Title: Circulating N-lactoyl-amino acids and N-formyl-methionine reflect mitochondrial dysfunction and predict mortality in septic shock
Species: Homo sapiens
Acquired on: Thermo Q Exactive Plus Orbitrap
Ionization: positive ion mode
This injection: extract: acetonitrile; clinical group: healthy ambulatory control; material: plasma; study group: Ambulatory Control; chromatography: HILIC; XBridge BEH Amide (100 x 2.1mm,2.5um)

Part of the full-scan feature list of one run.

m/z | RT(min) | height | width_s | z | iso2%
113.071 | 1.40 | 3.1e5 | 6 | - | -
90.091 | 1.43 | 6.6e5 | 7 | - | -
72.081 | 1.43 | 4.1e5 | 5 | - | -
85.076 | 1.43 | 2.4e5 | 4 | - | -
86.095 | 1.43 | 1.9e5 | 22 | - | -
114.066 | 1.43 | 1.1e5 | 5 | - | -
299.258 | 1.45 | 4.6e5 | 4 | - | -
297.242 | 1.45 | 4.6e5 | 6 | - | -
118.086 | 1.45 | 3.8e5 | 11 | - | -
315.134 | 1.45 | 2.6e5 | 5 | - | -
141.091 | 1.45 | 1.9e5 | 6 | - | -
96.044 | 1.45 | 1.6e5 | 5 | - | -
128.107 | 1.45 | 1.6e5 | 6 | - | -
172.133 | 1.46 | 9.3e5 | 5 | - | -
299.139 | 1.46 | 7.2e5 | 5 | - | -
281.247 | 1.46 | 6.5e5 | 5 | - | -
856.583 | 1.46 | 5.7e5 | 5 | - | -
92.731 | 1.46 | 3.9e5 | 6 | - | -
300.134 | 1.46 | 3.6e5 | 16 | - | -
142.123 | 1.46 | 3.2e5 | 5 | - | -
131.107 | 1.46 | 3.2e5 | 5 | - | -
155.107 | 1.46 | 2.9e5 | 5 | - | -
595.492 | 1.46 | 2.5e5 | 12 | - | -
330.264 | 1.46 | 2.3e5 | 7 | - | -
130.086 | 1.46 | 2.1e5 | 5 | - | -
146.060 | 1.46 | 1.7e5 | 6 | - | -
118.065 | 1.46 | 1.2e5 | 6 | - | -
80.049 | 1.48 | 8.7e5 | 25 | - | -
87.397 | 1.48 | 6.0e5 | 7 | - | -
840.620 | 1.48 | 5.6e5 | 5 | 1 | -
816.589 | 1.48 | 5.5e5 | 5 | - | -
764.557 | 1.48 | 4.1e5 | 6 | - | -
828.551 | 1.48 | 4.1e5 | 5 | - | -
864.619 | 1.48 | 4.1e5 | 5 | - | -
88.288 | 1.48 | 3.8e5 | 5 | - | -
858.598 | 1.48 | 3.8e5 | 5 | - | -
325.248 | 1.48 | 3.6e5 | 6 | - | -
85.173 | 1.48 | 3.5e5 | 5 | - | -
363.216 | 1.48 | 3.5e5 | 6 | - | -
92.843 | 1.48 | 3.1e5 | 5 | - | -
774.543 | 1.48 | 3.0e5 | 5 | - | -
227.164 | 1.48 | 2.4e5 | 6 | - | -
92.508 | 1.48 | 2.3e5 | 5 | - | -
850.666 | 1.48 | 1.8e5 | 8 | - | -
87.509 | 1.50 | 1.0e6 | 4 | - | -
822.597 | 1.50 | 7.9e5 | 5 | 1 | -
87.060 | 1.50 | 7.8e5 | 5 | - | -
750.544 | 1.50 | 7.2e5 | 8 | 1 | -
822.635 | 1.50 | 7.2e5 | 8 | 1 | 28
89.615 | 1.50 | 7.1e5 | 6 | - | -
86.838 | 1.50 | 5.1e5 | 5 | - | -
748.526 | 1.50 | 5.0e5 | 7 | 1 | -
195.639 | 1.50 | 3.7e5 | 6 | 2 | -
776.559 | 1.50 | 3.5e5 | 5 | - | -
848.652 | 1.50 | 3.0e5 | 5 | - | -
92.955 | 1.50 | 2.7e5 | 7 | - | -
251.185 | 1.50 | 2.0e5 | 6 | - | -
88.507 | 1.50 | 2.0e5 | 5 | - | -
85.840 | 1.50 | 1.4e5 | 7 | - | -
724.526 | 1.52 | 5.1e5 | 7 | 1 | -
184.068 | 1.52 | 4.7e5 | 12 | - | -
752.558 | 1.52 | 4.6e5 | 9 | 1 | -
778.573 | 1.52 | 2.2e5 | 6 | - | -
716.558 | 1.52 | 2.1e5 | 6 | - | -
82.506 | 1.52 | 1.1e5 | 6 | - | -
764.523 | 1.54 | 7.0e5 | 7 | 1 | -
189.639 | 1.54 | 6.1e5 | 7 | - | -
98.984 | 1.54 | 5.4e5 | 6 | - | -
766.537 | 1.54 | 4.7e5 | 6 | 1 | -
752.522 | 1.54 | 3.0e5 | 7 | 1 | -
842.635 | 1.54 | 2.7e5 | 12 | - | -
90.400 | 1.54 | 2.2e5 | 8 | - | -
71.072 | 1.54 | 1.2e5 | 15 | - | -
125.000 | 1.56 | 7.2e5 | 9 | - | -
135.101 | 1.56 | 6.9e5 | 8 | - | -
740.523 | 1.56 | 6.1e5 | 6 | 1 | -
742.537 | 1.56 | 5.7e5 | 6 | 1 | -
81.393 | 1.56 | 5.3e5 | 6 | - | -
81.169 | 1.56 | 3.9e5 | 6 | - | -
84.731 | 1.56 | 3.8e5 | 7 | - | -
728.521 | 1.56 | 3.7e5 | 6 | 1 | -
81.504 | 1.56 | 2.5e5 | 5 | - | -
189.890 | 1.56 | 2.3e5 | 7 | - | -
85.841 | 1.56 | 2.2e5 | 6 | - | -
796.524 | 1.56 | 1.8e5 | 6 | - | -
211.144 | 1.56 | 1.7e5 | 7 | - | -
81.281 | 1.56 | 1.6e5 | 5 | - | -
111.117 | 1.56 | 1.5e5 | 7 | - | -
85.952 | 1.56 | 1.1e5 | 5 | - | -
746.604 | 1.58 | 8.8e5 | 7 | 1 | -
704.523 | 1.58 | 6.9e5 | 6 | 1 | -
130.065 | 1.58 | 6.9e5 | 8 | - | -
720.553 | 1.58 | 6.2e5 | 5 | 1 | -
175.086 | 1.58 | 5.8e5 | 11 | - | -
678.505 | 1.58 | 5.7e5 | 5 | - | -
716.523 | 1.58 | 4.9e5 | 5 | - | -
718.537 | 1.58 | 4.9e5 | 5 | - | -
718.572 | 1.58 | 3.1e5 | 6 | 1 | -
431.315 | 1.58 | 2.8e5 | 5 | - | -
203.081 | 1.58 | 1.9e5 | 6 | - | -
82.726 | 1.58 | 1.9e5 | 7 | - | -
720.587 | 1.58 | 1.9e5 | 6 | - | -
197.063 | 1.58 | 1.7e5 | 5 | - | -
140.011 | 1.58 | 1.5e5 | 18 | - | -
717.558 | 1.58 | 1.1e5 | 5 | - | -
774.562 | 1.60 | 9.0e5 | 4 | 1 | -
256.300 | 1.60 | 5.4e5 | 7 | - | -
776.578 | 1.60 | 5.1e5 | 4 | 1 | -
448.341 | 1.60 | 4.5e5 | 4 | - | -
197.128 | 1.60 | 2.7e5 | 4 | - | -
615.243 | 1.60 | 2.5e5 | 4 | - | -
143.107 | 1.60 | 2.0e5 | 5 | - | -
91.054 | 1.60 | 1.5e5 | 36 | - | -
727.574 | 1.62 | 9.5e5 | 5 | - | -
809.649 | 1.62 | 7.9e5 | 6 | 1 | -
816.621 | 1.62 | 7.6e5 | 9 | 1 | -
647.511 | 1.62 | 6.6e5 | 5 | - | -
506.361 | 1.62 | 4.7e5 | 8 | - | -
78.285 | 1.62 | 4.1e5 | 5 | - | -
394.295 | 1.62 | 4.0e5 | 4 | - | -
550.387 | 1.64 | 1.0e6 | 5 | - | -
372.310 | 1.64 | 9.2e5 | 5 | 1 | -
538.386 | 1.64 | 4.8e5 | 6 | - | -
844.653 | 1.64 | 3.3e5 | 12 | - | -
221.092 | 1.64 | 1.5e5 | 18 | - | -
302.149 | 1.64 | 7.9e4 | 21 | - | -
582.423 | 1.66 | 6.4e5 | 5 | - | -
536.371 | 1.66 | 3.8e5 | 7 | - | -
358.295 | 1.66 | 3.7e5 | 5 | - | -
104.105 | 1.66 | 3.0e5 | 9 | - | -
131.090 | 1.66 | 1.9e5 | 5 | - | -
128.107 | 1.66 | 8.7e4 | 17 | - | -
566.321 | 1.68 | 3.5e5 | 6 | - | -
804.454 | 1.68 | 2.8e5 | 7 | - | -
125.000 | 1.70 | 9.0e5 | 9 | - | -
344.279 | 1.70 | 8.5e5 | 5 | 1 | -
86.096 | 1.70 | 5.0e5 | 15 | - | -
302.214 | 1.70 | 4.4e5 | 3 | - | -
356.279 | 1.70 | 4.1e5 | 6 | - | -
495.963 | 1.70 | 3.5e5 | 5 | 2 | -
130.082 | 1.70 | 3.1e5 | 6 | - | -
520.733 | 1.70 | 2.2e5 | 3 | - | -
130.586 | 1.70 | 1.9e5 | 6 | - | -
530.322 | 1.70 | 1.8e5 | 5 | - | -
71.072 | 1.70 | 1.7e5 | 3 | - | -
504.345 | 1.70 | 1.3e5 | 8 | - | -
478.329 | 1.72 | 7.0e5 | 5 | - | -
124.083 | 1.72 | 6.1e5 | 6 | - | -
528.310 | 1.72 | 4.7e5 | 6 | 1 | -
496.707 | 1.72 | 4.0e5 | 5 | - | -
416.316 | 1.74 | 7.4e5 | 5 | 1 | -
504.309 | 1.74 | 5.7e5 | 6 | - | -
780.455 | 1.74 | 3.6e5 | 17 | 1 | -
492.307 | 1.74 | 2.2e5 | 5 | - | -
973.623 | 1.74 | 2.0e5 | 5 | - | -
997.621 | 1.74 | 1.9e5 | 5 | - | -
500.276 | 1.76 | 3.5e5 | 6 | - | -
72.081 | 1.76 | 3.2e5 | 27 | - | -
340.248 | 1.76 | 1.9e5 | 6 | - | -
845.656 | 1.76 | 1.1e5 | 13 | - | -
184.060 | 1.76 | 9.2e4 | 7 | - | -
163.133 | 1.76 | 8.2e4 | 8 | - | -
285.123 | 1.78 | 7.1e5 | 25 | - | -
101.079 | 1.78 | 3.2e5 | 4 | - | -
490.290 | 1.78 | 2.6e5 | 7 | 1 | -
963.639 | 1.78 | 2.0e5 | 6 | - | -
552.378 | 1.78 | 1.0e5 | 6 | - | -
842.635 | 1.78 | 9.7e4 | 5 | - | -
414.321 | 1.78 | 7.7e4 | 8 | - | -
804.550 | 1.78 | 7.2e4 | 12 | - | -
526.360 | 1.78 | 7.2e4 | 5 | - | -
269.043 | 1.78 | 6.2e4 | 5 | - | -
219.076 | 1.78 | 3.8e4 | 5 | - | -
195.113 | 1.80 | 1.8e5 | 12 | - | -
476.276 | 1.80 | 1.7e5 | 6 | - | -
78.173 | 1.80 | 1.5e5 | 7 | - | -
905.593 | 1.80 | 1.4e5 | 6 | 1 | -
874.783 | 1.80 | 1.1e5 | 28 | - | -
628.537 | 1.80 | 1.0e5 | 5 | - | -
182.069 | 1.80 | 1.0e5 | 10 | - | -
77.949 | 1.80 | 9.7e4 | 5 | - | -
191.081 | 1.80 | 9.4e4 | 13 | - | -
157.076 | 1.80 | 9.1e4 | 11 | - | -
432.310 | 1.80 | 7.4e4 | 6 | - | -
815.690 | 1.80 | 7.3e4 | 29 | - | -
414.300 | 1.80 | 6.8e4 | 6 | - | -
182.081 | 1.80 | 4.9e4 | 23 | - | -
218.092 | 1.82 | 9.0e5 | 14 | 1 | -
424.342 | 1.82 | 7.3e5 | 7 | 1 | -
145.076 | 1.82 | 1.5e5 | 12 | - | -
405.367 | 1.82 | 1.5e5 | 5 | - | -
647.511 | 1.82 | 1.5e5 | 11 | 1 | -
674.530 | 1.82 | 1.4e5 | 6 | - | -
452.276 | 1.82 | 1.2e5 | 7 | - | -
422.326 | 1.82 | 9.2e4 | 6 | - | -
500.303 | 1.82 | 9.1e4 | 7 | - | -
175.034 | 1.82 | 8.6e4 | 8 | - | -
154.086 | 1.82 | 7.7e4 | 17 | - | -
466.292 | 1.82 | 7.5e4 | 7 | - | -
887.562 | 1.82 | 5.9e4 | 7 | - | -
